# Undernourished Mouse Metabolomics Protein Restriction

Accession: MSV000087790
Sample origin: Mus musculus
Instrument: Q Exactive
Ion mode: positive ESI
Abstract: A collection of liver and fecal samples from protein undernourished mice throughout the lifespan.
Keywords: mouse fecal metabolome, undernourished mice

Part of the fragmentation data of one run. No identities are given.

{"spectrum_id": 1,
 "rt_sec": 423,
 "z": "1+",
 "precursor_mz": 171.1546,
 "peak_list": [[55.0562, 19], [57.0028, 3], [70.8870, 3], [72.0466, 100], [83.0879, 31], [83.9493, 3], [89.0736, 90], [171.1541, 92]]}

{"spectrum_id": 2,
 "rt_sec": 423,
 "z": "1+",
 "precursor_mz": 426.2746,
 "peak_list": [[57.0354, 4], [57.0718, 19], [62.0621, 24], [67.0563, 4], [69.0719, 7], [71.0877, 13], [81.0723, 4], [83.0880, 3], [85.1037, 8], [95.0884, 10], [97.1040, 2], [98.9871, 3], [109.1046, 4], [123.1207, 3], [155.0150, 5], [216.0695, 3], [254.2552, 9], [285.2509, 100], [365.2191, 7], [408.2632, 5], [426.2719, 3]]}

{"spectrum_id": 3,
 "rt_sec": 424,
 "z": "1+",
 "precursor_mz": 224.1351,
 "peak_list": [[56.9441, 7], [58.0670, 13], [60.0829, 8], [72.9393, 7], [77.0406, 3], [79.0566, 20], [91.0569, 15], [93.0727, 67], [95.0520, 6], [97.9717, 9], [103.0573, 2], [105.0478, 4], [113.9672, 34], [119.0528, 9], [121.0684, 22], [131.9781, 7], [141.9630, 21], [155.9791, 8], [159.9740, 22], [165.0596, 38], [200.9786, 6], [224.1348, 100]]}

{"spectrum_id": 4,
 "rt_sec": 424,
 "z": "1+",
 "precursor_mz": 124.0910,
 "peak_list": [[83.0629, 24], [96.0471, 7], [107.0637, 6], [124.0908, 100]]}

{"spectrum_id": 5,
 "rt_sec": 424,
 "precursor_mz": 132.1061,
 "peak_list": [[69.0720, 5], [72.0828, 2], [79.0013, 4], [86.0990, 100], [88.0069, 60], [89.0046, 31], [97.0125, 25], [98.0102, 16], [115.9676, 8], [116.9751, 3], [117.9632, 5], [132.1062, 3]]}

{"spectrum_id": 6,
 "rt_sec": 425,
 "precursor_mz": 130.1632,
 "peak_list": [[55.0559, 2], [57.0718, 8], [59.0623, 3], [70.0672, 3], [72.0464, 2], [72.0830, 16], [74.0258, 9], [74.0986, 11], [78.0010, 16], [84.0834, 4], [85.0784, 5], [86.0091, 4], [86.0990, 2], [87.0066, 78], [87.0942, 5], [88.1147, 45], [96.0122, 5], [113.0743, 4], [113.1111, 2], [113.9672, 12], [130.1630, 100]]}

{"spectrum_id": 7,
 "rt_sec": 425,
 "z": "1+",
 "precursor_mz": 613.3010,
 "peak_list": [[81.0723, 11], [93.0725, 9], [105.0731, 8], [107.0888, 10], [119.0891, 11], [126.0258, 83], [133.1051, 11], [145.1056, 14], [157.1069, 14], [159.1213, 11], [199.1538, 13], [208.0703, 14], [209.1384, 28], [213.1705, 14], [227.1496, 20], [227.1859, 10], [319.2503, 22], [337.2624, 35], [462.2810, 100], [480.2913, 51], [498.3030, 41], [516.3159, 14]]}

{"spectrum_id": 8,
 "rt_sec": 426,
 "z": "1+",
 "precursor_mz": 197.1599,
 "peak_list": [[57.0718, 100], [69.0932, 3], [81.0724, 4], [83.0516, 13], [95.0882, 13], [123.0844, 3], [127.0793, 3], [141.0952, 79], [158.1398, 3], [174.9261, 3], [197.1596, 87]]}

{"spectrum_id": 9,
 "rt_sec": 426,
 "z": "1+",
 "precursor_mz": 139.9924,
 "peak_list": [[52.9015, 3], [57.0467, 7], [57.9368, 27], [58.0307, 22], [58.0671, 22], [69.0721, 4], [71.0625, 4], [72.0830, 6], [83.0628, 7], [98.0742, 100], [99.0582, 28], [116.1398, 3], [116.9755, 68], [122.0750, 40], [123.0952, 7]]}

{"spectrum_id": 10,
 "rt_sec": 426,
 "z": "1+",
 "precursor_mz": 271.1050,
 "peak_list": [[67.0197, 4], [103.0574, 24], [131.0531, 44], [165.0596, 5], [167.0391, 69], [202.0678, 4], [271.1044, 100]]}

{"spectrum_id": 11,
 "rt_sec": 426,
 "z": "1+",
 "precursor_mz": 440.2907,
 "peak_list": [[55.0562, 3], [57.0355, 8], [57.0718, 22], [67.0564, 5], [69.0720, 7], [71.0877, 13], [81.0723, 8], [83.0880, 5], [85.1038, 8], [95.0884, 10], [97.1041, 3], [109.1045, 5], [111.1202, 2], [123.1204, 3], [268.2711, 2], [299.2670, 100]]}

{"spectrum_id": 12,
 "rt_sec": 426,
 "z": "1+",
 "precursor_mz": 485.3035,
 "peak_list": [[55.0561, 3], [57.0355, 6], [57.0718, 28], [67.0563, 6], [69.0720, 7], [71.0877, 19], [81.0724, 7], [83.0879, 4], [85.1038, 9], [95.0885, 12], [97.1042, 2], [98.9872, 19], [109.1045, 6], [123.1203, 3], [126.0257, 2], [151.0799, 9], [152.0835, 4], [155.0147, 10], [239.2451, 3], [313.2829, 100], [393.2484, 2], [449.2780, 8]]}

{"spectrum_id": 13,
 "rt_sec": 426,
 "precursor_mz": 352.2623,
 "peak_list": [[55.0562, 16], [57.0717, 9], [67.0564, 17], [69.0719, 17], [70.0672, 8], [71.0878, 7], [81.0723, 26], [83.0881, 9], [91.1164, 6], [95.0884, 24], [105.9989, 19], [109.1044, 7], [124.0102, 64], [252.2766, 15], [334.2503, 100], [352.2613, 55]]}

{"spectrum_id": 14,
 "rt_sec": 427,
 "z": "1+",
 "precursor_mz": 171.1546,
 "peak_list": [[55.0562, 17], [57.0576, 3], [72.0466, 100], [83.0880, 35], [89.0736, 90], [100.1152, 5], [111.0840, 4], [171.1543, 95]]}

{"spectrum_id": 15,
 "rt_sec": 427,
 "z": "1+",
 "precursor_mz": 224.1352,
 "peak_list": [[56.9441, 8], [58.0671, 15], [60.0828, 8], [72.9393, 8], [77.0409, 3], [79.0566, 24], [91.0569, 18], [93.0727, 61], [95.0519, 3], [97.9717, 10], [105.0477, 4], [113.9671, 37], [114.9516, 3], [119.0527, 7], [121.0685, 20], [131.9784, 8], [141.9630, 19], [155.9793, 6], [159.9740, 27], [165.0596, 32], [200.9780, 6], [224.1348, 100]]}

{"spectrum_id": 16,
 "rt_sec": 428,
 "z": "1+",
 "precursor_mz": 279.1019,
 "peak_list": [[53.0455, 2], [55.0562, 1], [67.0563, 6], [81.0723, 5], [89.9314, 2], [95.0882, 5], [109.1044, 3], [123.1208, 2], [149.0279, 32], [170.8312, 2], [173.0564, 7], [201.0524, 36], [219.0638, 40], [279.1015, 100]]}

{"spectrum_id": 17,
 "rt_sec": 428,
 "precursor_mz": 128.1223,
 "peak_list": [[55.0519, 3], [55.0562, 5], [57.0718, 4], [58.0670, 12], [68.0517, 4], [70.0673, 35], [82.0675, 13], [85.0787, 21], [86.0626, 15], [100.0786, 9], [100.0893, 4], [111.0471, 4], [111.0950, 100], [128.1221, 17]]}

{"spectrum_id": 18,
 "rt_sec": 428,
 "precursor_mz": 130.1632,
 "peak_list": [[55.0559, 2], [57.0718, 11], [70.0673, 2], [72.0830, 9], [72.9395, 2], [74.0258, 7], [74.0986, 10], [78.0011, 14], [84.0832, 4], [85.0786, 4], [86.0089, 3], [87.0066, 74], [87.0941, 2], [88.1147, 48], [96.0122, 4], [113.0743, 3], [113.1108, 2], [113.9673, 14], [130.1630, 100]]}

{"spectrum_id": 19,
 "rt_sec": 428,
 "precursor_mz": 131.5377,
 "peak_list": [[69.0720, 5], [72.0829, 3], [79.0011, 5], [86.0990, 100], [88.0069, 72], [97.0125, 28], [115.9675, 12], [116.9754, 3]]}

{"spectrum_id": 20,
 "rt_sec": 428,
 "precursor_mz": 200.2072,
 "peak_list": [[55.9363, 12], [57.0717, 7], [59.8947, 2], [59.9424, 3], [71.0511, 7], [74.0985, 8], [88.0782, 15], [101.0816, 3], [128.9543, 7], [130.1630, 26], [131.9786, 4], [135.9499, 4], [139.1262, 3], [144.1427, 19], [146.9656, 5], [176.9776, 3], [200.2068, 100]]}

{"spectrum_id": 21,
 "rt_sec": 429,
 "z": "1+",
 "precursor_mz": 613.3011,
 "peak_list": [[81.0724, 11], [95.0882, 12], [105.0730, 10], [107.0888, 12], [119.0891, 11], [126.0257, 81], [133.1049, 11], [157.1064, 13], [159.1220, 14], [185.1382, 12], [199.1546, 16], [208.0709, 12], [209.1389, 23], [213.1699, 11], [227.1506, 15], [227.1865, 10], [319.2523, 21], [337.2627, 38], [462.2809, 100], [480.2919, 59], [498.3030, 43], [516.3116, 14]]}

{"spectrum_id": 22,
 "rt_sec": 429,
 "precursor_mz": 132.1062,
 "peak_list": [[69.0719, 6], [79.0014, 3], [86.0990, 100], [88.0069, 52], [89.0046, 32], [97.0126, 22], [98.0102, 16], [115.9676, 9], [116.9756, 3], [117.9633, 5]]}

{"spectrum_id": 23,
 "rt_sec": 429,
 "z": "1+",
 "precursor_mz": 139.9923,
 "peak_list": [[55.0311, 5], [56.0514, 7], [57.0467, 16], [57.9368, 30], [58.0307, 31], [58.0671, 38], [68.0515, 7], [69.0721, 5], [70.0672, 8], [71.0626, 11], [72.0830, 4], [81.0472, 6], [83.0628, 15], [94.0227, 5], [98.0744, 100], [99.0584, 19], [116.9755, 98], [122.0751, 43]]}

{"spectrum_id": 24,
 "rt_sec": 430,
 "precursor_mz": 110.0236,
 "peak_list": [[68.0515, 3], [69.0468, 11], [72.9394, 3], [78.0010, 27], [87.0067, 100], [96.0122, 6]]}

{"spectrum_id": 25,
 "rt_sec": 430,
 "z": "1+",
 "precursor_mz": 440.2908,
 "peak_list": [[55.0562, 4], [57.0354, 10], [57.0718, 27], [67.0564, 6], [69.0721, 9], [71.0877, 17], [81.0724, 8], [83.0879, 7], [85.1037, 10], [95.0884, 14], [97.1040, 3], [109.1045, 6], [111.1200, 2], [123.1203, 2], [243.2390, 3], [268.2713, 2], [299.2669, 100]]}

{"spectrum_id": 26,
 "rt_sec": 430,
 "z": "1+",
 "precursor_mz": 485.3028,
 "peak_list": [[55.0561, 4], [57.0354, 6], [57.0718, 29], [67.0563, 5], [69.0719, 4], [71.0877, 19], [81.0723, 7], [83.0880, 4], [85.1038, 10], [95.0883, 11], [97.1041, 3], [98.9872, 18], [109.1046, 4], [123.1204, 2], [126.0260, 3], [151.0798, 3], [155.0150, 8], [239.2442, 2], [313.2830, 100], [449.2781, 9]]}

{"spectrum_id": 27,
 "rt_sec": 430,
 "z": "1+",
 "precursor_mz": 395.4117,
 "peak_list": [[57.0719, 4], [58.0671, 46], [67.0563, 3], [81.0723, 16], [84.0833, 84], [95.0883, 3], [123.1206, 32], [256.2711, 6], [322.3203, 6], [378.3835, 7], [395.4110, 100]]}

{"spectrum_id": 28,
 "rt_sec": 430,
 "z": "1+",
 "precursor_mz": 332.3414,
 "peak_list": [[50.0332, 3], [58.0671, 31], [69.0720, 8], [70.1005, 4], [71.0809, 4], [91.0570, 78], [97.0676, 4], [121.1046, 8], [139.1161, 5], [203.1347, 5], [240.2759, 20], [256.0175, 4], [259.1979, 9], [332.3408, 100]]}

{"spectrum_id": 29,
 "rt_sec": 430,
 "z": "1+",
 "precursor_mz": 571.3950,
 "peak_list": [[67.0565, 8], [69.0720, 6], [81.0725, 9], [95.0882, 9], [126.0258, 59], [151.0798, 100], [161.1010, 9], [177.8745, 6], [188.8423, 6], [189.1320, 11], [191.1122, 25], [241.2056, 7], [286.8609, 6], [309.8554, 6], [337.0647, 6], [354.9962, 7], [416.2928, 10], [429.3486, 20], [536.3558, 17], [554.3658, 10]]}

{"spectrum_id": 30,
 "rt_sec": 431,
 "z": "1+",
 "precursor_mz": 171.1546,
 "peak_list": [[55.0561, 20], [72.0466, 98], [80.9965, 3], [83.0880, 25], [89.0737, 89], [164.9920, 3], [171.1544, 100]]}

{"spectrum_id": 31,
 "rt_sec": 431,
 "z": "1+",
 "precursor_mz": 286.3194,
 "peak_list": [[57.0719, 9], [58.0671, 100], [62.0621, 11], [71.0875, 4], [80.0074, 3], [235.9043, 5], [263.8981, 6], [286.3188, 99]]}

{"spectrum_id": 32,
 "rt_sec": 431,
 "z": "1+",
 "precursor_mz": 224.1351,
 "peak_list": [[56.9442, 11], [58.0671, 13], [60.0828, 9], [72.9393, 8], [77.0408, 3], [79.0566, 24], [91.0570, 20], [93.0727, 69], [95.0520, 6], [97.9718, 10], [103.0574, 3], [105.0480, 3], [113.9671, 41], [119.0528, 7], [121.0684, 24], [131.9782, 9], [141.9629, 23], [155.9797, 7], [159.9740, 30], [165.0597, 40], [200.9789, 6], [224.1349, 100]]}

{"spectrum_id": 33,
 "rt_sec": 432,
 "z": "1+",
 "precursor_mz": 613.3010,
 "peak_list": [[81.0723, 11], [95.0884, 10], [107.0886, 10], [119.0889, 12], [126.0257, 66], [133.1055, 9], [157.1058, 11], [159.1217, 11], [183.1225, 9], [185.1379, 10], [199.1544, 13], [208.0695, 15], [209.1389, 23], [213.1694, 15], [227.1499, 18], [227.1855, 9], [319.2513, 22], [337.2625, 37], [462.2805, 100], [480.2916, 60], [498.3032, 46], [516.3137, 18]]}

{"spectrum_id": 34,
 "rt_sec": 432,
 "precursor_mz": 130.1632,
 "peak_list": [[57.0718, 8], [70.0674, 3], [72.0830, 5], [74.0258, 6], [74.0987, 10], [78.0011, 10], [84.0835, 2], [85.0788, 1], [86.0090, 1], [87.0067, 44], [88.1147, 44], [96.0122, 1], [113.0739, 1], [113.9673, 9], [130.1631, 100]]}

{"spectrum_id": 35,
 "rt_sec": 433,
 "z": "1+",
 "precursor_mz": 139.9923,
 "peak_list": [[57.9368, 27], [58.0307, 21], [58.0671, 42], [70.0673, 10], [71.0624, 11], [72.0829, 6], [83.0627, 14], [98.0742, 94], [99.0582, 32], [116.9754, 100], [122.0751, 50], [139.9925, 8]]}

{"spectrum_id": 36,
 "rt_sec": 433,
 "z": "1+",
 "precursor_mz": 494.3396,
 "peak_list": [[55.0561, 3], [60.0828, 16], [69.0721, 4], [71.0750, 4], [81.0724, 3], [83.0880, 3], [86.0990, 53], [95.0885, 5], [98.9872, 6], [104.1101, 100], [123.1209, 2], [125.0038, 26], [149.1014, 4], [155.0152, 4], [155.9521, 2], [155.9641, 2], [184.0789, 84], [476.3268, 8], [494.3376, 31]]}

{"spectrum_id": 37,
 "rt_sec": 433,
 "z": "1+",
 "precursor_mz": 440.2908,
 "peak_list": [[57.0354, 6], [57.0718, 18], [62.0621, 16], [67.0563, 4], [69.0720, 5], [71.0877, 11], [81.0723, 6], [83.0879, 4], [85.1037, 6], [95.0883, 8], [98.9872, 2], [109.1043, 4], [155.0147, 3], [268.2710, 6], [299.2668, 100], [379.2354, 5], [422.2783, 5]]}

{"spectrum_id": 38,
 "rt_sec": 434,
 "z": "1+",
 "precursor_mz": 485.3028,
 "peak_list": [[55.0561, 4], [57.0354, 7], [57.0719, 31], [67.0563, 5], [69.0721, 7], [71.0877, 22], [81.0725, 8], [83.0880, 6], [85.1038, 12], [95.0884, 13], [97.1041, 4], [98.9872, 21], [109.1044, 6], [123.0840, 2], [151.0799, 6], [155.0150, 12], [173.0262, 4], [239.2432, 3], [313.2829, 100], [393.2493, 3], [449.2782, 8]]}

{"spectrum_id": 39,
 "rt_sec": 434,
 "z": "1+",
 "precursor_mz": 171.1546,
 "peak_list": [[55.0562, 20], [72.0466, 100], [83.0882, 24], [89.0737, 81], [105.0583, 3], [113.1105, 3], [154.0324, 3], [171.1544, 89]]}

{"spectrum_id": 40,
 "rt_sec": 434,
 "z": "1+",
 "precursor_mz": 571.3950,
 "peak_list": [[55.0561, 6], [67.0562, 4], [69.0719, 10], [81.0722, 4], [95.0883, 9], [123.0843, 8], [126.0257, 53], [135.0850, 7], [151.0800, 100], [161.1014, 6], [175.1169, 11], [177.0959, 5], [189.1337, 10], [191.1123, 18], [205.1281, 6], [224.9456, 4], [279.7343, 5], [416.2945, 8], [429.3494, 12], [536.3553, 9], [554.3681, 9]]}

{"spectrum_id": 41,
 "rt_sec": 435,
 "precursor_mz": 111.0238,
 "peak_list": [[55.0562, 3], [68.0515, 7], [69.0468, 7], [70.0673, 62], [79.0015, 6], [83.0627, 7], [87.0068, 5], [88.0068, 100], [93.0477, 7], [93.9485, 3], [94.0681, 5], [97.0125, 58], [100.0141, 5]]}

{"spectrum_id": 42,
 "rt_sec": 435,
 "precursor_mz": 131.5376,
 "peak_list": [[69.0721, 6], [79.0013, 5], [86.0990, 100], [87.0068, 4], [88.0069, 85], [89.1179, 2], [97.0125, 30], [115.9677, 16], [116.9756, 4]]}

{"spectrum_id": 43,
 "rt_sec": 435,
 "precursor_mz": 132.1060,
 "peak_list": [[69.0720, 6], [79.0013, 3], [86.0990, 100], [88.0069, 55], [89.0047, 28], [97.0125, 24], [98.0101, 15], [115.9675, 9], [116.9756, 3], [117.9630, 7], [118.9709, 3], [132.1056, 2]]}

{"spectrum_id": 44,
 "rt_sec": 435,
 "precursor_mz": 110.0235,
 "peak_list": [[68.0517, 3], [69.0468, 6], [72.9393, 3], [78.0011, 21], [87.0067, 100], [96.0122, 7]]}

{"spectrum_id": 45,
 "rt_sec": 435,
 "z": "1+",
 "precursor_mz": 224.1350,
 "peak_list": [[56.9441, 10], [58.0670, 14], [60.0829, 9], [72.9392, 7], [79.0565, 24], [91.0569, 17], [93.0727, 74], [95.0520, 5], [97.9718, 11], [105.0479, 5], [113.9671, 43], [114.9516, 3], [119.0527, 8], [121.0685, 25], [131.9785, 11], [141.9630, 19], [155.9792, 8], [159.9738, 19], [165.0596, 45], [177.9621, 5], [200.9782, 5], [224.1348, 100]]}

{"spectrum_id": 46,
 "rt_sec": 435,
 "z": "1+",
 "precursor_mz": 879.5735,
 "peak_list": [[57.0718, 18], [62.0621, 29], [67.0563, 7], [69.0721, 4], [71.0878, 10], [83.0882, 5], [85.1036, 6], [120.0413, 4], [190.7996, 4], [268.2722, 7], [299.2670, 100], [308.0083, 6], [379.2367, 5], [422.2794, 37], [440.2905, 60], [565.9363, 5]]}

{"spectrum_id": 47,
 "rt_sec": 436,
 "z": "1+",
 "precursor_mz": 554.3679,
 "peak_list": [[55.0562, 3], [67.0564, 4], [69.0720, 7], [81.0724, 4], [83.0879, 4], [95.0883, 9], [123.0842, 12], [126.0258, 48], [135.0845, 3], [151.0799, 100], [161.1010, 3], [175.1172, 10], [177.0963, 5], [189.1332, 9], [191.1127, 23], [205.1283, 5], [404.2927, 6], [411.3374, 5], [416.2966, 5], [429.3489, 9], [536.3560, 5], [554.3645, 5]]}

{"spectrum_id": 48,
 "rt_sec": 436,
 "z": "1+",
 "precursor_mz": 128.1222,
 "peak_list": [[55.0560, 2], [58.0670, 8], [59.0624, 4], [68.0517, 3], [70.0673, 38], [82.0673, 3], [83.0627, 3], [85.0787, 18], [86.0628, 7], [100.0787, 3], [100.0902, 3], [111.0584, 3], [111.0951, 100], [128.1220, 13]]}

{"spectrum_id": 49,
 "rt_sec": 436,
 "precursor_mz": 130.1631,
 "peak_list": [[55.0561, 3], [57.0718, 9], [59.0624, 3], [70.0673, 4], [72.0465, 3], [72.0830, 24], [74.0259, 7], [74.0987, 13], [78.0011, 24], [84.0832, 3], [85.0787, 7], [86.0091, 2], [86.0990, 2], [87.0067, 85], [87.0943, 5], [88.0784, 2], [88.1147, 53], [96.0123, 6], [113.0745, 6], [113.1107, 3], [113.9672, 15], [130.1630, 100]]}

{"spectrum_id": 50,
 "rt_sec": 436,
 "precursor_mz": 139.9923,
 "peak_list": [[57.9367, 26], [58.0307, 21], [58.0671, 40], [59.0624, 4], [70.0671, 10], [71.0624, 9], [81.0470, 5], [83.0625, 12], [97.0794, 6], [98.0742, 95], [99.0582, 30], [116.9755, 100], [122.0748, 48], [139.9933, 6]]}

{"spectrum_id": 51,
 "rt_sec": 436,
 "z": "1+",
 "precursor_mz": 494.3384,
 "peak_list": [[60.0828, 17], [67.0565, 4], [69.0721, 5], [71.0752, 6], [81.0720, 5], [86.0990, 61], [95.0885, 6], [98.9871, 10], [104.1102, 100], [123.1199, 4], [125.0037, 32], [184.0788, 88], [195.9510, 6], [213.9627, 11], [269.9908, 5], [273.1432, 5], [284.7298, 5], [315.3123, 4], [355.3872, 5], [441.3514, 6], [476.3250, 4], [494.3387, 38]]}

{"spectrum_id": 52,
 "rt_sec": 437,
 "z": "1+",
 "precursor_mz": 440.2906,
 "peak_list": [[55.0561, 2], [57.0355, 5], [57.0719, 16], [62.0621, 25], [67.0563, 4], [69.0720, 5], [71.0877, 9], [81.0722, 5], [83.0879, 3], [85.1036, 6], [95.0884, 9], [97.1042, 2], [98.9868, 3], [109.1046, 4], [123.1204, 2], [155.0150, 5], [216.0698, 3], [268.2713, 10], [299.2670, 100], [379.2343, 6], [422.2790, 7], [440.2889, 3]]}

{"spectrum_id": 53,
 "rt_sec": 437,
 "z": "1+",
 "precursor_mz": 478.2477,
 "peak_list": [[55.0561, 13], [57.0356, 9], [59.9923, 4], [67.0563, 24], [69.0720, 14], [79.0566, 9], [81.0723, 33], [93.0727, 11], [95.0884, 23], [97.1043, 6], [105.0730, 4], [109.1042, 9], [123.9182, 5], [149.1006, 6], [165.0962, 6], [337.2837, 100], [357.6920, 5], [424.3337, 6], [435.2044, 38], [478.2472, 72]]}

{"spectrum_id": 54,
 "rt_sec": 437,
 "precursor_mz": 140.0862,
 "peak_list": [[54.0357, 3], [55.0311, 4], [57.0467, 9], [57.9368, 12], [58.0307, 28], [58.0671, 17], [70.0673, 4], [71.0625, 8], [72.0831, 3], [81.0471, 6], [82.0676, 3], [83.0628, 7], [97.0792, 4], [98.0742, 100], [99.0583, 21], [99.0946, 3], [108.0713, 4], [116.9756, 40], [122.0750, 44], [123.0787, 3], [123.0952, 5], [140.0860, 54]]}

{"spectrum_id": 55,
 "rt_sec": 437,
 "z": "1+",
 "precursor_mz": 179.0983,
 "peak_list": [[58.9647, 3], [68.0517, 11], [73.0307, 5], [95.0632, 44], [96.0584, 5], [97.0426, 4], [110.0748, 5], [120.0596, 4], [133.1065, 4], [137.0863, 100], [172.2072, 3], [179.0983, 13]]}

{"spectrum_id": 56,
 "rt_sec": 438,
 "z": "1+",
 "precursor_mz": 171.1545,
 "peak_list": [[53.9071, 3], [55.0561, 27], [72.0466, 100], [83.0879, 35], [89.0736, 96], [100.1146, 3], [113.1106, 5], [117.0762, 3], [171.1542, 98]]}

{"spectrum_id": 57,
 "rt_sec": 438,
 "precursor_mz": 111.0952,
 "peak_list": [[50.0180, 1], [68.0516, 2], [69.0467, 1], [70.0673, 24], [77.9869, 1], [78.8773, 1], [79.0013, 2], [79.0707, 1], [83.0629, 1], [84.0832, 1], [87.0065, 1], [88.0068, 31], [89.0046, 3], [93.0475, 1], [94.0680, 2], [96.0709, 1], [97.0125, 12], [98.0102, 1], [101.0565, 1], [111.0950, 100]]}

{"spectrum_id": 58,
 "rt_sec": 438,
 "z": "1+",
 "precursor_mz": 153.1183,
 "peak_list": [[70.0673, 13], [72.0829, 9], [79.9990, 11], [85.0788, 5], [88.0068, 15], [89.0046, 100], [93.0367, 5], [95.0628, 9], [97.0121, 5], [98.0102, 32], [100.0167, 8], [101.0138, 19], [110.0745, 14], [111.0829, 16], [111.0949, 11], [112.0213, 5], [112.0904, 35], [117.9634, 12], [126.1067, 7], [135.9743, 5], [136.0911, 5], [153.1180, 33]]}

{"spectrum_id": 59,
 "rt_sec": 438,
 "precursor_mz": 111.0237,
 "peak_list": [[50.9184, 3], [64.9016, 3], [68.0516, 5], [70.0672, 59], [79.0014, 10], [83.0626, 4], [84.0832, 3], [87.0064, 5], [88.0069, 100], [89.0046, 6], [93.0472, 4], [94.0682, 6], [96.0713, 4], [97.0125, 65]]}

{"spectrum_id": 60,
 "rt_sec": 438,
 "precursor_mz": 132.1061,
 "peak_list": [[69.0720, 6], [79.0013, 5], [86.0990, 100], [88.0069, 47], [89.0046, 30], [97.0125, 22], [98.0101, 11], [111.0239, 2], [115.9675, 8], [116.9753, 4], [117.9630, 4], [132.1055, 3]]}

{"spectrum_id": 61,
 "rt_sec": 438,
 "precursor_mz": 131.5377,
 "peak_list": [[69.0720, 6], [79.0013, 5], [86.0990, 100], [87.0066, 4], [88.0069, 78], [89.1183, 2], [97.0125, 30], [115.9677, 11], [116.9751, 3]]}

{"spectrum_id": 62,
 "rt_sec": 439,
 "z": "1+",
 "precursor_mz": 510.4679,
 "peak_list": [[55.0561, 5], [67.0563, 10], [69.0720, 9], [81.0722, 10], [83.0882, 7], [93.0725, 10], [95.0882, 15], [107.0886, 11], [121.1045, 5], [123.1206, 8], [149.1006, 100], [151.0799, 30], [175.1173, 9], [178.8740, 5], [181.9183, 8], [189.1330, 98], [191.1126, 16], [203.1492, 8], [339.2993, 7], [411.3739, 33], [429.3495, 24]]}

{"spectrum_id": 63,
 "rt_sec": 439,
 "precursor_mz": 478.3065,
 "peak_list": [[55.0562, 14], [57.0355, 8], [67.0563, 22], [69.0720, 16], [79.0566, 6], [81.0724, 24], [83.0879, 8], [93.0726, 6], [95.0884, 22], [97.0676, 4], [97.1043, 4], [105.0733, 5], [107.0885, 5], [109.1045, 7], [121.1051, 5], [123.1207, 5], [133.1054, 5], [149.1014, 5], [167.9024, 3], [337.2834, 100], [394.7451, 3], [435.2017, 11]]}
